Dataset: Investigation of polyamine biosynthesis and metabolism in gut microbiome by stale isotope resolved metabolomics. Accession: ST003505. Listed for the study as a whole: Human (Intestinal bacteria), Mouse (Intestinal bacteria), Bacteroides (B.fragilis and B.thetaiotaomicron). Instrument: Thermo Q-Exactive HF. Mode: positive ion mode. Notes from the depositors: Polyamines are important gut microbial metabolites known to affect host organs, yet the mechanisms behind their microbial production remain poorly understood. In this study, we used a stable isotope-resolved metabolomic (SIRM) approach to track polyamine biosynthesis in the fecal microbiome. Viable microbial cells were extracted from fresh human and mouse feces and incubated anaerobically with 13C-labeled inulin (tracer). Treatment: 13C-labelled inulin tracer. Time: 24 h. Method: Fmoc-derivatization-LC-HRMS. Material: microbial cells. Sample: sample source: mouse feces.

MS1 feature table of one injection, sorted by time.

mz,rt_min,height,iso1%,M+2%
111.1170,9.07,1.3e6,-,-
406.1255,9.07,9.8e5,24,-
384.1436,9.07,9.1e5,18,-
449.1464,9.07,7.7e5,23,-
130.1542,9.09,3.2e6,-,-
136.0214,9.09,2.1e6,-,-
193.1010,9.09,1.7e6,19,-
186.1850,9.09,7.4e5,-,-
295.2870,9.09,6.4e5,-,-
378.0940,9.09,7.9e5,-,-
198.1850,9.09,6.2e5,-,-
130.1217,9.10,7.8e5,-,-
121.1013,9.10,7.4e5,-,-
376.0575,9.11,3.5e6,20,9
116.0343,9.11,2.2e6,-,-
383.1594,9.11,1.7e6,24,3
131.1566,9.11,1.3e6,-,-
130.1984,9.11,1.1e6,-,-
316.0940,9.11,1.1e6,17,-
369.1439,9.11,7.7e5,25,-
224.1277,9.11,5.9e5,-,-
130.1227,9.11,5.9e5,-,-
268.1327,9.12,5.3e5,-,-
81.0704,9.13,2.2e6,-,-
358.3673,9.15,1.2e6,29,-
81.0704,9.16,2.2e6,-,-
101.0964,9.16,1.5e6,-,-
102.1280,9.16,2.6e6,-,-
80.0500,9.16,1.4e6,-,-
131.1567,9.16,1.2e6,15,-
114.0915,9.17,2.8e6,-,-
123.1170,9.17,5.8e5,-,-
130.1542,9.18,3.1e6,-,-
79.0548,9.18,1.6e6,-,-
80.0500,9.19,1.4e6,-,-
241.0854,9.19,9.4e5,20,-
440.4091,9.19,5.4e5,-,-
102.1280,9.20,2.6e6,-,-
101.0964,9.20,1.5e6,9,-
130.1993,9.20,1.1e6,-,-
89.0601,9.20,3.7e6,-,-
153.1272,9.20,3.1e6,-,-
104.0497,9.20,1.8e6,-,-
91.0394,9.20,1.5e6,-,-
130.1181,9.20,8.9e5,-,-
390.0821,9.21,5.2e5,34,-
91.0394,9.23,1.4e6,-,-
102.1280,9.23,2.8e6,-,-
136.0214,9.24,2.0e6,-,-
302.2684,9.24,1.7e6,21,-
131.1560,9.24,1.4e6,-,-
114.0915,9.25,3.2e6,-,-
130.1541,9.25,3.2e6,-,-
209.1533,9.25,5.2e5,-,-
85.0653,9.25,9.0e5,-,-
81.0704,9.27,1.9e6,-,-
101.0964,9.27,1.6e6,-,-
80.0500,9.28,1.5e6,-,-
130.1189,9.28,1.0e6,9,-
163.0387,9.28,6.2e5,-,-
227.2001,9.29,8.9e5,-,-
130.1216,9.29,8.7e5,-,-
121.1013,9.29,6.8e5,-,-
81.0704,9.30,2.0e6,-,-
131.1560,9.30,1.4e6,-,-
116.0527,9.31,1.6e6,-,-
130.1993,9.31,1.2e6,-,-
139.1116,9.31,1.6e6,-,-
130.1980,9.32,8.2e5,-,-
88.0761,9.32,6.1e5,-,-
279.0986,9.32,5.1e5,-,-
89.0601,9.33,3.3e6,-,-
130.1186,9.33,1.0e6,-,-
111.1170,9.34,2.9e6,-,-
120.0808,9.34,2.2e6,-,-
79.0548,9.34,1.5e6,-,-
199.1690,9.35,2.1e6,14,-
116.0528,9.35,1.6e6,9,-
118.0652,9.35,1.2e6,-,-
86.0969,9.36,7.4e5,-,-
101.0964,9.38,1.5e6,-,-
388.1535,9.39,3.1e6,25,-
124.0869,9.39,5.6e5,-,-
210.0757,9.39,9.1e5,-,-
405.1801,9.39,8.0e5,34,-
86.0969,9.40,3.3e6,-,-
89.0601,9.40,3.2e6,-,-
131.1560,9.40,1.6e6,-,-
410.1356,9.41,1.9e6,31,-
453.2377,9.41,7.0e5,41,-
270.3149,9.41,6.9e5,-,-
387.0639,9.41,6.1e5,-,-
149.0958,9.41,5.1e5,-,-
359.1645,9.42,1.2e6,-,-
88.1125,9.43,2.8e6,-,-
303.2720,9.43,5.5e5,-,-
454.2153,9.43,8.2e5,37,-
89.0601,9.44,3.5e6,-,-
130.1541,9.44,3.3e6,-,-
302.2685,9.44,3.3e6,-,-
399.2272,9.44,1.8e6,25,-
178.0774,9.44,1.5e6,-,-
392.1252,9.45,2.4e6,22,-
729.3134,9.45,7.6e5,55,-
130.1187,9.45,1.0e6,8,-
114.0915,9.46,3.2e6,-,-
310.1797,9.46,1.8e6,23,-
177.0949,9.47,7.4e5,-,-
79.0548,9.47,1.4e6,12,-
385.2115,9.48,6.2e5,-,-
89.0602,9.50,3.4e6,-,-
104.0498,9.50,2.1e6,8,-
188.1068,9.50,7.3e5,11,-
113.0963,9.51,5.9e5,-,-
130.1992,9.52,1.0e6,-,-
174.1276,9.52,9.3e5,16,-
114.0915,9.53,3.1e6,-,-
91.0394,9.53,1.5e6,-,-
149.0595,9.54,7.8e5,-,-
209.1534,9.55,1.3e6,16,-
81.0704,9.56,2.0e6,-,-
130.1187,9.56,1.1e6,-,-
109.1014,9.56,5.3e5,-,-
130.1549,9.57,3.1e6,-,-
102.1280,9.57,2.6e6,-,-
101.0964,9.60,1.3e6,-,-
85.0653,9.60,8.9e5,-,-
136.0214,9.61,1.7e6,-,-
130.1205,9.61,8.9e5,-,-
114.0915,9.61,3.0e6,-,-
130.1992,9.62,1.0e6,-,-
130.1541,9.63,3.4e6,-,-
102.1280,9.63,2.9e6,-,-
88.0761,9.63,6.3e5,-,-
81.0704,9.63,2.0e6,-,-
131.1564,9.67,1.6e6,-,-
114.0915,9.71,3.0e6,10,-
88.1125,9.71,2.9e6,-,-
149.0448,9.71,5.2e5,-,-
143.1067,9.71,5.1e5,-,-
81.0704,9.72,1.9e6,-,-
143.1428,9.72,8.4e5,-,-
136.0214,9.72,1.6e6,-,-
108.0527,9.72,9.0e5,-,-
89.0601,9.74,3.6e6,-,-
101.0964,9.74,1.4e6,-,-
114.0915,9.75,3.0e6,-,-
104.0497,9.75,2.0e6,8,-
306.2423,9.75,1.1e6,29,-
130.1991,9.76,1.2e6,-,-
130.1180,9.76,9.4e5,-,-
131.1567,9.77,1.1e6,-,-
153.1272,9.78,2.6e6,-,-
81.0704,9.78,1.9e6,-,-
79.0548,9.78,1.5e6,-,-
253.1793,9.78,5.9e5,-,-
131.1560,9.79,1.6e6,-,-
102.1280,9.79,3.0e6,-,-
171.1378,9.82,1.4e6,-,-
200.2006,9.82,1.2e6,17,-
136.0214,9.83,1.8e6,-,-
80.0500,9.83,1.7e6,-,-
99.5125,9.83,7.2e5,-,-
88.1125,9.84,2.9e6,-,-
89.0601,9.85,3.1e6,-,-
149.0594,9.86,5.3e5,-,-
507.2274,9.87,9.3e5,45,-
130.1542,9.88,3.5e6,-,-
114.0915,9.88,2.8e6,-,-
102.1280,9.88,2.8e6,-,-
81.0704,9.89,1.9e6,-,-
79.0548,9.89,1.4e6,-,-
180.0886,9.89,1.1e6,5,-
130.1988,9.89,1.1e6,11,-
272.1276,9.89,8.2e5,-,-
130.1183,9.91,1.0e6,-,-
130.1546,9.92,3.4e6,-,-
104.0497,9.92,1.7e6,10,-
79.0548,9.92,1.4e6,-,-
124.0869,9.92,6.7e5,-,-
114.0915,9.94,2.9e6,-,-
102.1280,9.97,2.8e6,-,-
428.4455,9.97,1.0e6,-,-
130.1990,9.98,1.1e6,11,-
131.1567,10.00,1.5e6,-,-
130.1182,10.00,1.0e6,-,-
89.0602,10.00,2.8e6,-,-
81.0704,10.00,1.7e6,-,-
130.1197,10.01,1.2e6,-,-
114.0915,10.02,3.0e6,-,-
88.1125,10.02,2.7e6,-,-
102.1280,10.06,3.2e6,-,-
88.1125,10.07,3.0e6,-,-
131.1560,10.08,1.6e6,-,-
114.0915,10.10,2.9e6,-,-
81.0704,10.10,1.8e6,-,-
101.0964,10.10,1.4e6,-,-
88.1125,10.12,3.2e6,-,-
81.0704,10.13,1.7e6,8,-
101.0964,10.13,1.4e6,-,-
88.1125,10.17,3.0e6,-,-
102.1280,10.17,3.0e6,-,-
114.0915,10.20,3.0e6,-,-
91.0394,10.20,1.3e6,-,-
102.1280,10.21,3.0e6,-,-
130.1215,10.21,7.6e5,-,-
81.0704,10.24,1.7e6,-,-
99.5125,10.25,8.9e5,-,-
80.0500,10.25,1.9e6,-,-
102.1280,10.27,3.1e6,-,-
89.0602,10.27,2.6e6,-,-
101.0964,10.28,1.4e6,-,-
80.0500,10.29,1.6e6,-,-
131.1566,10.31,1.5e6,-,-
102.1280,10.33,3.3e6,-,-
88.1125,10.34,3.2e6,-,-
131.1561,10.34,1.7e6,-,-
81.0704,10.34,1.7e6,8,-
205.1585,10.34,7.2e5,20,-
89.0602,10.35,2.6e6,-,-
91.0394,10.35,1.3e6,-,-
323.2112,10.35,1.2e6,22,-
130.1641,10.36,3.4e6,-,-
114.0915,10.37,2.8e6,-,-
130.1202,10.38,9.9e5,-,-
118.0652,10.39,9.9e5,-,-
99.5125,10.39,8.0e5,-,-
124.0869,10.39,7.5e5,-,-
249.1844,10.39,6.0e5,12,-
88.1125,10.40,3.0e6,-,-
131.1560,10.40,1.7e6,-,-
127.1119,10.41,5.9e5,-,-
121.1013,10.41,5.3e5,-,-
204.1381,10.41,1.5e6,14,-
102.1280,10.42,3.3e6,-,-
89.0601,10.42,2.8e6,-,-
104.0497,10.42,1.6e6,-,-
81.0704,10.43,1.7e6,-,-
235.1688,10.45,8.5e5,-,-
88.1125,10.46,3.0e6,-,-
102.1280,10.48,3.4e6,-,-
81.0704,10.49,1.4e6,-,-
88.1125,10.50,3.3e6,-,-
81.0704,10.52,1.5e6,-,-
85.0653,10.52,8.2e5,-,-
258.2424,10.52,7.5e5,-,-
89.0601,10.54,2.8e6,-,-
88.1125,10.56,3.2e6,-,-
130.1200,10.56,1.3e6,-,-
101.0964,10.56,1.2e6,-,-
124.0869,10.58,7.8e5,-,-
101.0601,10.59,3.2e6,-,-
80.0500,10.61,1.8e6,-,-
294.2060,10.61,5.3e5,-,-
221.1169,10.61,5.2e5,27,-
101.0600,10.63,3.6e6,-,-
102.1280,10.63,3.4e6,-,-
88.1125,10.63,3.2e6,-,-
131.1560,10.63,1.7e6,-,-
114.0915,10.65,2.5e6,-,-
591.2481,10.65,3.2e6,40,11
608.2745,10.65,7.4e5,44,-
613.2298,10.66,7.0e5,-,-
131.1560,10.67,1.8e6,-,-
130.1988,10.70,1.3e6,10,-
102.1280,10.71,3.2e6,-,-
88.1125,10.71,3.2e6,-,-
130.1184,10.72,1.2e6,-,-
130.1641,10.73,3.7e6,-,-
130.1191,10.73,1.3e6,-,-
98.5123,10.75,6.8e5,-,-
114.0915,10.75,2.5e6,-,-
102.1280,10.76,3.4e6,-,-
101.0600,10.77,3.4e6,-,-
277.1794,10.78,1.2e6,-,-
207.1741,10.79,8.3e5,19,-
115.9642,10.79,5.6e5,-,-
88.1125,10.80,3.6e6,-,-
80.0500,10.80,1.7e6,-,-
130.1187,10.80,1.4e6,10,-
356.2789,10.81,7.4e5,-,-
130.1998,10.81,1.2e6,-,-
121.0647,10.81,6.2e5,-,-
312.2528,10.82,1.7e6,-,-
183.1013,10.82,5.5e5,-,-
130.1749,10.82,5.3e5,-,-
130.1640,10.83,3.4e6,-,-
89.0601,10.83,2.4e6,-,-
79.0548,10.84,9.4e5,8,-
131.1560,10.85,1.8e6,-,-
130.1187,10.86,1.4e6,-,-
197.1169,10.87,6.3e5,-,-
101.0600,10.88,3.0e6,-,-
114.0915,10.88,2.6e6,-,-
88.1125,10.91,3.5e6,-,-
102.1280,10.91,3.6e6,-,-
80.0500,10.92,1.6e6,-,-
88.1125,10.93,3.6e6,-,-
102.1280,10.94,3.4e6,-,-
466.2776,10.95,1.0e6,20,-
124.0869,10.96,8.4e5,-,-
88.1125,10.96,3.4e6,-,-
130.1988,10.97,1.4e6,10,-
487.2561,10.97,5.5e5,28,-
465.2742,10.97,3.1e6,-,-
118.0652,10.97,6.2e5,-,-
102.1280,10.98,3.5e6,-,-
131.1560,10.98,1.8e6,-,-
130.1698,10.98,6.0e5,-,-
114.0915,11.00,2.5e6,-,-
101.0600,11.00,2.9e6,6,-
131.1560,11.00,1.8e6,-,-
130.1186,11.01,1.5e6,-,-
259.1900,11.03,8.9e5,18,-
102.1280,11.05,3.4e6,-,-
101.0600,11.06,2.7e6,-,-
177.1635,11.07,6.6e5,-,-
118.0652,11.07,6.1e5,-,-
88.1125,11.09,3.4e6,-,-
89.0601,11.09,1.9e6,-,-
114.0914,11.10,2.2e6,11,-
130.1185,11.10,1.5e6,-,-
130.1993,11.12,1.5e6,-,-
130.1182,11.13,1.2e6,-,-
88.1126,11.14,3.2e6,-,-
101.0600,11.15,2.6e6,-,-
131.1560,11.17,1.9e6,-,-
88.1125,11.17,3.5e6,-,-
101.0600,11.19,2.6e6,-,-
130.1204,11.19,9.3e5,-,-
104.0497,11.19,8.6e5,-,-
303.1801,11.20,9.2e5,-,-
273.1845,11.20,5.4e5,-,-
131.1560,11.20,2.1e6,-,-
151.0273,11.23,8.4e5,-,-
317.1144,11.23,6.3e5,-,-
121.0284,11.24,1.8e6,-,-
130.1187,11.24,1.5e6,-,-
130.2001,11.24,1.1e6,-,-
149.0180,11.25,7.3e5,-,-
130.1983,11.25,1.6e6,-,-
101.0600,11.27,2.5e6,-,-
104.0497,11.27,8.2e5,-,-
130.1713,11.27,6.0e5,-,-
130.1196,11.29,1.4e6,10,-
131.1565,11.31,1.9e6,-,-
130.1990,11.32,1.5e6,-,-
130.1211,11.32,7.0e5,-,-
114.0915,11.32,1.9e6,-,-
114.0915,11.35,1.9e6,-,-
99.0807,11.37,2.9e6,-,-
88.1125,11.40,3.5e6,-,-
80.0500,11.40,1.6e6,-,-
81.0704,11.40,8.5e5,-,-
102.1280,11.40,3.8e6,-,-
88.1125,11.41,3.6e6,-,-
131.1560,11.41,1.9e6,-,-
130.1186,11.42,1.5e6,10,-
533.2428,11.42,7.1e5,-,-
114.0915,11.47,2.0e6,-,-
130.1989,11.49,1.5e6,-,-
130.1182,11.50,1.5e6,-,-
88.1125,11.51,3.7e6,-,-
536.2172,11.51,1.6e6,39,-
130.1194,11.54,1.5e6,11,-
131.1560,11.55,2.0e6,-,-
88.1125,11.56,3.5e6,-,-
131.1560,11.62,2.0e6,-,-
130.1182,11.64,1.4e6,-,-
130.1197,11.65,1.5e6,-,-
102.1280,11.67,3.5e6,-,-
130.1990,11.68,1.5e6,-,-
130.1177,11.68,9.8e5,-,-
131.1560,11.68,2.0e6,-,-
102.1280,11.69,3.8e6,-,-
130.1631,11.72,3.0e6,-,-
107.0493,11.74,3.1e6,-,-
130.1992,11.82,1.8e6,9,-
130.1975,11.83,1.3e6,12,-
130.1193,11.83,1.7e6,11,-
130.1205,11.85,1.0e6,-,-
101.0600,11.92,1.4e6,-,-
130.1184,11.94,1.5e6,-,-
131.1560,11.96,2.2e6,-,-
130.1194,11.96,1.7e6,10,-
130.1998,11.99,1.5e6,-,-
131.1560,12.00,2.3e6,-,-
130.1983,12.02,1.7e6,-,-
130.1185,12.03,1.6e6,-,-
130.1195,12.05,1.5e6,-,-
114.0915,12.06,1.7e6,-,-
130.1200,12.07,1.3e6,-,-
131.1560,12.07,2.3e6,-,-
132.0802,12.08,5.5e5,-,-
130.1433,12.11,5.4e5,-,-
131.1560,12.13,2.2e6,-,-
130.1999,12.14,1.4e6,-,-
130.1205,12.14,1.3e6,-,-
130.1755,12.14,6.2e5,-,-
130.1989,12.15,1.7e6,-,-
